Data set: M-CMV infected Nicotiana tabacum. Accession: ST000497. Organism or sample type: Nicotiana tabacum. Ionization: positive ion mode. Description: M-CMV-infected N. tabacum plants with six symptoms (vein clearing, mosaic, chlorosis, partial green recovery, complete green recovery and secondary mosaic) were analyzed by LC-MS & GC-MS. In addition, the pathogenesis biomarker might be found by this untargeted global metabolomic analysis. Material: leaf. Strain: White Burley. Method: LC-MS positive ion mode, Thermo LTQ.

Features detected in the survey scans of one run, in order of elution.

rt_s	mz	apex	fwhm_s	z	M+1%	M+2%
216	600.3	1.5e4	5	1	62	-
216	312.4	1.5e4	4	-	-	-
216	564.4	1.5e4	3	-	-	-
216	563.6	1.4e4	2	-	-	-
216	803.6	1.4e4	2	-	-	-
216	469.2	1.3e4	3	-	-	-
216	485.5	1.3e4	2	-	-	-
217	610.3	6.7e4	2	-	-	-
217	579.3	6.3e4	2	-	-	-
217	594.2	6.3e4	2	-	-	-
217	445.2	4.8e4	3	-	-	-
217	331.4	4.8e4	2	1	37	-
217	448.3	4.7e4	3	-	-	-
217	359.5	4.0e4	3	-	-	-
217	617.3	2.6e4	4	-	-	-
217	517.1	2.5e4	3	-	-	-
217	330.4	2.2e4	4	-	-	-
217	341.4	2.0e4	2	-	-	-
217	471.2	1.6e4	2	-	-	-
217	318.2	1.5e4	3	-	-	-
217	429.5	1.3e4	3	-	-	-
217	374.3	1.3e4	5	-	-	-
217	346.3	1.3e4	1	-	-	-
217	843.4	1.2e4	3	-	-	-
217	477.9	1.1e4	5	-	-	-
217	405.1	3.8e4	4	-	-	-
217	593.2	3.2e4	3	-	-	-
217	226.2	2.8e4	5	-	-	-
217	444.1	1.9e4	2	-	-	-
217	487.5	1.7e4	4	-	-	-
217	333.2	1.4e4	6	-	-	-
217	483.2	1.3e4	2	-	-	-
217	321.2	1.3e4	12	-	-	-
217	578.2	1.2e4	4	-	-	-
218	134.1	6.1e4	3	-	-	-
218	140.1	3.1e4	3	-	-	-
218	482.2	1.9e4	2	-	-	-
218	292.3	1.8e4	3	-	-	-
218	297.8	1.7e4	3	-	-	-
218	312.0	1.6e4	4	-	-	-
218	340.1	1.4e4	5	-	-	-
218	357.3	4.1e4	2	-	-	-
218	842.5	2.0e4	2	-	-	-
218	716.4	1.8e4	3	1	56	-
218	329.3	1.5e4	5	-	-	-
218	342.4	1.3e4	5	-	-	-
218	722.5	2.7e4	2	1	41	-
218	699.4	2.1e4	1	-	-	-
218	714.5	1.6e4	2	-	-	-
219	94.1	2.4e4	4	-	-	-
219	352.2	1.2e4	2	-	-	-
219	420.3	3.2e4	2	-	-	-
219	343.3	2.0e4	2	-	-	-
219	332.1	1.2e4	3	-	-	-
220	299.3	2.2e4	2	-	-	-
220	300.3	1.9e4	3	-	-	-
220	327.3	1.8e4	3	-	-	-
220	260.2	1.1e4	3	-	-	-
220	290.2	1.7e4	5	-	-	-
220	750.5	1.2e4	3	-	-	-
220	839.3	2.6e4	2	1	85	-
220	82.3	1.2e4	2	-	-	-
221	406.2	4.0e4	2	-	-	-
221	411.4	3.3e4	2	1	28	-
221	541.4	2.5e4	2	-	-	-
221	208.1	2.4e4	3	-	-	-
221	334.1	2.0e4	2	-	-	-
221	325.3	1.6e4	3	-	-	-
221	822.6	1.3e4	6	-	-	-
221	478.3	1.1e4	8	-	-	-
222	823.1	6.7e4	3	1	52	-
222	379.3	4.4e4	2	1	32	13
222	378.3	4.3e4	2	-	-	-
222	686.2	3.4e4	3	1	35	-
222	845.6	1.6e4	3	1	60	-
222	230.2	1.4e4	3	-	-	-
222	377.4	1.3e4	4	-	-	-
222	364.2	1.9e4	9	-	-	-
222	823.9	1.4e4	4	-	-	-
223	162.0	3.7e4	3	-	-	-
223	160.2	2.5e4	12	-	-	-
223	145.0	2.3e4	8	-	-	-
223	231.2	1.5e4	3	-	-	-
223	402.1	1.2e4	5	-	-	-
223	468.4	2.5e4	2	-	-	-
223	469.5	1.7e4	3	-	-	-
223	470.3	1.3e4	4	-	-	-
223	659.2	1.4e4	3	-	-	-
224	855.4	1.1e4	3	-	-	-
224	149.1	1.7e4	13	-	-	-
224	440.5	1.2e4	6	-	-	-
224	315.1	1.1e4	2	-	-	-
225	124.0	5.9e4	34	-	-	-
225	116.0	5.8e4	17	-	-	-
225	88.1	5.3e4	23	-	-	-
225	90.1	4.0e4	73	-	-	-
225	360.1	3.4e4	2	-	-	-
225	147.1	2.4e4	31	-	-	-
225	472.3	2.4e4	2	-	-	-
225	148.1	2.1e4	17	-	-	-
